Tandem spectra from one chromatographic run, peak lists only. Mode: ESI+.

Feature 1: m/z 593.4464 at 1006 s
strong (>30%): 593.440 593.447 593.454
medium (5-30%): 584.924

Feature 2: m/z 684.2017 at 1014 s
strong (>30%): 684.193 684.211
medium (5-30%): 429.093

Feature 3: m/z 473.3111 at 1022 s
strong (>30%): 473.318
medium (5-30%): 413.265

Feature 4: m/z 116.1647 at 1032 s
strong (>30%): 74.099
medium (5-30%): 72.082

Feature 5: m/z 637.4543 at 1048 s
strong (>30%): 637.455 637.462
medium (5-30%): 581.252

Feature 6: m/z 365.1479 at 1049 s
strong (>30%): 365.144 365.149
medium (5-30%): 84.089

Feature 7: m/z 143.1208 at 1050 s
strong (>30%): 143.118 143.121
medium (5-30%): 55.062 59.063 84.082 84.086 101.106 101.110 101.127 102.089 102.095

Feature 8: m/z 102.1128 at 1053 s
strong (>30%): 60.048 60.085 74.099 74.101
medium (5-30%): 58.069 74.104

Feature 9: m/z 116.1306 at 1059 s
strong (>30%): 74.099
weak (<5%): 72.081

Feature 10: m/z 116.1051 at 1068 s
strong (>30%): 74.099
medium (5-30%): 72.083

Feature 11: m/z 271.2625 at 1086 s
strong (>30%): 271.262 271.266
medium (5-30%): 55.053 55.060 128.951

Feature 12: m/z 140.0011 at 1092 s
strong (>30%): 98.975 98.978
medium (5-30%): 54.990 58.065 98.071 98.984 99.009 99.091 140.000

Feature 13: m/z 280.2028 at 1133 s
strong (>30%): 149.019 149.025 149.028 150.025 150.028 206.087 206.091
medium (5-30%): 205.090 206.095 263.144 280.205

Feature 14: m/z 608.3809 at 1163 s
strong (>30%): 608.377 608.384
medium (5-30%): 564.856 591.369
weak (<5%): 265.172 598.340 598.804 606.483

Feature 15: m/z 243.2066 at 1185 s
strong (>30%): 113.060 113.063 187.141 187.148 243.210
medium (5-30%): 142.084 159.114

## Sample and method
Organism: Homo sapiens
Preparation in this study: Plasma lipid extraction; UPLC (ACQUITY H-Class) coupled to TripleTOF 5600 mass spectrometer.
Clinical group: healthy control
Material: plasma
Project: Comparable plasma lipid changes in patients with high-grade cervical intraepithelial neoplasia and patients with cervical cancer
